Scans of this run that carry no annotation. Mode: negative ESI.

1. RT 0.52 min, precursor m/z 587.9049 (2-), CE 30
#1 (130.983,129)
#2 (158.978,999)
#3 (159.979,179)
#4 (160.975,30)
#5 (244.963,352)
#6 (245.965,156)
#7 (272.958,601)
#8 (273.959,240)
#9 (274.956,70)
#10 (358.942,43)
#11 (359.944,42)
#12 (386.939,31)
#13 (426.918,263)
#14 (427.919,470)
#15 (428.917,97)

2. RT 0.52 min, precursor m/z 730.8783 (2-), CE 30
#1 (158.978,286)
#2 (159.980,42)
#3 (160.975,35)
#4 (272.958,999)
#5 (273.960,331)
#6 (274.957,356)
#7 (386.938,194)
#8 (387.939,116)
#9 (388.937,153)
#10 (500.918,73)
#11 (501.920,59)
#12 (502.917,90)

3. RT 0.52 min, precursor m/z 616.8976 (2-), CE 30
#1 (158.978,260)
#2 (159.980,40)
#3 (160.975,40)
#4 (272.958,999)
#5 (273.960,361)
#6 (274.957,550)
#7 (386.938,96)
#8 (387.939,55)
#9 (388.937,142)

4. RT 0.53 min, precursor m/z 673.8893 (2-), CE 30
#1 (158.978,624)
#2 (159.980,99)
#3 (160.976,53)
#4 (174.956,64)
#5 (272.958,999)
#6 (273.959,379)
#7 (274.957,315)
#8 (275.958,42)
#9 (288.936,52)
#10 (386.938,161)
#11 (387.940,83)
#12 (388.936,100)
#13 (500.918,75)
#14 (501.919,72)
#15 (502.915,78)
#16 (503.916,46)

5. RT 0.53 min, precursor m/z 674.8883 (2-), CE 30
#1 (158.978,870)
#2 (159.980,159)
#3 (160.975,151)
#4 (174.956,119)
#5 (272.958,999)
#6 (273.960,443)
#7 (274.957,566)
#8 (275.959,86)
#9 (288.936,155)
#10 (386.939,121)
#11 (387.938,84)
#12 (388.936,125)
#13 (389.939,53)
#14 (402.915,47)
#15 (500.918,54)
#16 (501.916,65)
#17 (502.916,95)
#18 (503.920,51)

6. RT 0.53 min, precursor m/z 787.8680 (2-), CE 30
#1 (158.978,381)
#2 (159.980,55)
#3 (160.975,37)
#4 (272.958,999)
#5 (273.960,304)
#6 (274.957,224)
#7 (288.936,52)
#8 (386.939,147)
#9 (387.939,64)
#10 (388.937,74)
#11 (500.919,97)
#12 (501.921,53)
#13 (502.917,54)

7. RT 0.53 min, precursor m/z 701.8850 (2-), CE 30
#1 (158.978,989)
#2 (159.979,173)
#3 (160.977,47)
#4 (228.969,35)
#5 (244.964,90)
#6 (272.958,999)
#7 (273.960,309)
#8 (274.957,133)
#9 (386.938,64)
#10 (426.918,124)
#11 (427.918,129)
#12 (428.918,52)

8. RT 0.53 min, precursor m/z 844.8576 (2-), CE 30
#1 (158.978,323)
#2 (159.979,46)
#3 (272.958,999)
#4 (273.960,286)
#5 (274.957,248)
#6 (288.936,87)
#7 (386.938,270)
#8 (387.939,127)
#9 (388.937,120)
#10 (402.916,68)
#11 (500.918,137)
#12 (501.919,83)
#13 (502.917,126)

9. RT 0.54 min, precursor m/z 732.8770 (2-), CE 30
#1 (158.978,491)
#2 (159.979,102)
#3 (160.976,108)
#4 (174.956,161)
#5 (272.958,999)
#6 (273.960,487)
#7 (274.957,828)
#8 (275.959,144)
#9 (276.955,95)
#10 (288.936,384)
#11 (289.936,73)
#12 (304.914,99)
#13 (386.939,112)
#14 (387.939,104)
#15 (388.936,264)
#16 (389.938,119)
#17 (390.938,87)
#18 (502.917,96)

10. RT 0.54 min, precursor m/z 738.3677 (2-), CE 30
#1 (158.978,568)
#2 (159.979,79)
#3 (160.975,55)
#4 (174.956,66)
#5 (272.958,999)
#6 (273.960,294)
#7 (274.957,252)
#8 (288.936,315)
#9 (386.938,168)
#10 (387.941,91)
#11 (388.938,66)
#12 (402.916,241)
#13 (403.916,87)
#14 (404.914,72)
#15 (500.917,76)
#16 (516.896,150)
#17 (517.899,87)
#18 (518.893,66)

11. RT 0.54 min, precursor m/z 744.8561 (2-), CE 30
#1 (158.978,330)
#2 (174.956,71)
#3 (244.965,39)
#4 (272.958,999)
#5 (273.960,108)
#6 (274.957,54)
#7 (288.936,938)
#8 (289.938,42)
#9 (386.938,144)
#10 (402.916,875)
#11 (403.917,65)
#12 (500.917,33)
#13 (516.896,201)
#14 (532.873,37)

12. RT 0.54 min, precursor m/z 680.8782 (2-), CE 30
#1 (158.978,580)
#2 (159.980,69)
#3 (160.976,48)
#4 (174.956,72)
#5 (272.958,999)
#6 (273.959,308)
#7 (274.957,193)
#8 (288.936,409)
#9 (289.939,73)
#10 (386.937,154)
#11 (387.940,84)
#12 (388.937,55)
#13 (402.916,305)
#14 (403.917,84)
#15 (404.915,57)
#16 (500.918,74)
#17 (516.894,145)
#18 (517.900,70)

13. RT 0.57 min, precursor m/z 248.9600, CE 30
#1 (112.985,999)

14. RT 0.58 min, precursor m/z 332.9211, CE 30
#1 (112.985,999)
#2 (180.973,31)

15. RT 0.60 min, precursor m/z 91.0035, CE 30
#1 (44.998,999)

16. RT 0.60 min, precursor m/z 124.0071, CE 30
#1 (79.957,74)
#2 (124.007,999)

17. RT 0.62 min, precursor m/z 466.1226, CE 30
#1 (124.007,999)

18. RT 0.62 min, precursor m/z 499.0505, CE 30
#1 (124.007,999)
#2 (249.022,223)

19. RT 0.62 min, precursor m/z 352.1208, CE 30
#1 (124.007,999)

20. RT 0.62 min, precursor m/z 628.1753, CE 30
#1 (124.007,999)

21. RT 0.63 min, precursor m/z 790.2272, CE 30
#1 (124.007,999)

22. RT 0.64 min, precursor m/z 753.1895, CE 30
#1 (124.007,999)

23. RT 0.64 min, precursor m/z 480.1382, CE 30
#1 (124.007,999)

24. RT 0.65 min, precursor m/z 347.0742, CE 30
#1 (80.965,81)
#2 (89.024,49)
#3 (96.960,47)
#4 (101.024,45)
#5 (113.024,50)
#6 (124.007,56)
#7 (131.035,71)
#8 (136.007,199)
#9 (149.045,44)
#10 (161.045,47)
#11 (179.056,33)
#12 (199.969,999)
#13 (259.921,77)
#14 (266.996,133)
#15 (347.071,57)

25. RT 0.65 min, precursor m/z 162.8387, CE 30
#1 (59.014,9)
#2 (101.024,6)
#3 (103.003,7)
#4 (162.839,999)

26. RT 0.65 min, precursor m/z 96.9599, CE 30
#1 (96.923,8)
#2 (96.960,999)

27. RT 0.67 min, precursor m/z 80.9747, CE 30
#1 (44.998,999)

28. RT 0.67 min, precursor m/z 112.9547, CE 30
#1 (85.029,78)
#2 (95.952,999)
#3 (112.955,466)

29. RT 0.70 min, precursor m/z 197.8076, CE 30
#1 (160.842,235)
#2 (162.839,627)
#3 (197.808,999)

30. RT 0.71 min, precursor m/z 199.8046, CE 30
#1 (74.007,388)
#2 (80.965,802)
#3 (112.937,92)
#4 (120.012,288)
#5 (136.007,946)
#6 (162.839,438)
#7 (164.836,395)
#8 (199.805,999)

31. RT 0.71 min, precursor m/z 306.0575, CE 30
#1 (61.988,999)
#2 (124.007,41)
#3 (268.075,68)

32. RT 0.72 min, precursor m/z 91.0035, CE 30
#1 (44.998,999)

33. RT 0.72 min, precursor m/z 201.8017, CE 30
#1 (74.007,132)
#2 (75.010,20)
#3 (76.003,85)
#4 (79.957,32)
#5 (80.965,324)
#6 (82.961,175)
#7 (114.933,53)
#8 (120.012,75)
#9 (121.016,31)
#10 (122.008,59)
#11 (136.007,249)
#12 (137.011,85)
#13 (138.002,196)
#14 (164.836,609)
#15 (166.833,198)
#16 (201.802,999)

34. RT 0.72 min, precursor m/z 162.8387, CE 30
#1 (59.014,10)
#2 (73.029,10)
#3 (89.024,6)
#4 (105.020,5)
#5 (119.050,6)
#6 (162.839,999)

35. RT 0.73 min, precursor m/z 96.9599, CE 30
#1 (96.923,8)
#2 (96.960,999)

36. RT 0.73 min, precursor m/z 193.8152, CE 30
#1 (59.014,44)
#2 (72.993,38)
#3 (80.965,999)
#4 (111.020,842)
#5 (112.024,47)
#6 (113.024,45)
#7 (158.846,465)
#8 (193.815,579)

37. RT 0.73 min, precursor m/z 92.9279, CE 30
#1 (44.998,7)
#2 (92.928,999)

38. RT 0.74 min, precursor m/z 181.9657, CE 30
#1 (96.960,33)
#2 (124.007,999)

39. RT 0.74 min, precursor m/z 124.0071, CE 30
#1 (79.957,71)
#2 (124.007,999)

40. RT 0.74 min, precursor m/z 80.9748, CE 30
#1 (44.782,434)
#2 (44.998,999)
#3 (70.744,471)

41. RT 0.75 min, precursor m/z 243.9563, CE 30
#1 (96.960,999)
#2 (110.025,51)
#3 (124.007,184)
#4 (153.029,31)

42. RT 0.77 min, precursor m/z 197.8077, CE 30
#1 (160.842,240)
#2 (162.839,638)
#3 (197.808,999)

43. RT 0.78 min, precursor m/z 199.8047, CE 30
#1 (74.007,350)
#2 (80.965,754)
#3 (112.937,121)
#4 (120.012,260)
#5 (136.007,857)
#6 (162.839,440)
#7 (164.836,391)
#8 (199.805,999)

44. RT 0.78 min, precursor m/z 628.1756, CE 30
#1 (124.007,999)

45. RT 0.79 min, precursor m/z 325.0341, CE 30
#1 (80.965,119)
#2 (111.020,999)
#3 (243.062,104)
#4 (325.034,226)

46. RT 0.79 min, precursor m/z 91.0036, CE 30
#1 (44.998,999)

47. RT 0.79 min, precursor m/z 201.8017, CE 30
#1 (74.007,117)
#2 (75.010,27)
#3 (76.003,70)
#4 (79.957,60)
#5 (80.965,306)
#6 (82.961,180)
#7 (89.024,39)
#8 (114.932,49)
#9 (120.012,62)
#10 (121.015,25)
#11 (122.008,58)
#12 (136.007,211)
#13 (137.011,81)
#14 (138.002,164)
#15 (164.836,675)
#16 (166.833,225)
#17 (171.077,23)
#18 (201.802,999)

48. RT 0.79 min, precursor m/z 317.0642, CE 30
#1 (80.966,57)
#2 (89.024,999)
#3 (96.960,72)
#4 (110.024,42)
#5 (124.007,404)
#6 (154.062,46)
#7 (154.919,48)
#8 (162.839,41)
#9 (226.988,57)
#10 (281.960,47)
#11 (282.081,131)

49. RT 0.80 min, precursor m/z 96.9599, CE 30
#1 (96.960,999)

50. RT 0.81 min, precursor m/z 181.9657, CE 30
#1 (96.960,33)
#2 (124.007,999)

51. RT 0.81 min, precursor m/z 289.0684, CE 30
#1 (61.988,38)
#2 (87.009,33)
#3 (110.025,48)
#4 (111.021,42)
#5 (124.007,40)
#6 (125.873,164)
#7 (160.842,999)
#8 (200.057,69)
#9 (208.911,39)
#10 (209.908,204)
#11 (243.062,185)
#12 (243.945,30)
#13 (251.078,94)

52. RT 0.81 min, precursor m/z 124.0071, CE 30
#1 (79.957,68)
#2 (124.007,999)

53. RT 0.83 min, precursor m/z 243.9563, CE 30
#1 (96.960,999)
#2 (110.025,32)
#3 (124.007,171)
#4 (153.030,37)
#5 (207.947,39)

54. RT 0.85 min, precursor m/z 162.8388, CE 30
#1 (162.803,6)
#2 (162.839,999)
#3 (162.875,7)
#4 (162.893,15)
#5 (163.061,7)

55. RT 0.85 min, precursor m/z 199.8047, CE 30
#1 (74.007,192)
#2 (80.965,372)
#3 (112.937,52)
#4 (120.012,131)
#5 (136.007,425)
#6 (162.839,428)
#7 (164.836,406)
#8 (199.805,999)

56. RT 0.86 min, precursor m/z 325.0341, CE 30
#1 (80.965,125)
#2 (111.020,999)
#3 (243.062,101)
#4 (325.034,204)

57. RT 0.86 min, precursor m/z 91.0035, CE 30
#1 (44.998,999)

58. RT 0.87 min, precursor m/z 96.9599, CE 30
#1 (96.960,999)

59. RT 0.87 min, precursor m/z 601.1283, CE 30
#1 (96.960,999)

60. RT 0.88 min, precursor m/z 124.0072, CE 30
#1 (79.957,75)
#2 (124.007,999)

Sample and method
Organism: Mus musculus
MS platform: Thermo Orbitrap Exploris 120
Sample: dose: 0 mg/kg; material: ileal contents; extract: 80% methanol-water; time: 8 weeks; treatment: saline control (gavage); strain: C57BL/6J
Dataset: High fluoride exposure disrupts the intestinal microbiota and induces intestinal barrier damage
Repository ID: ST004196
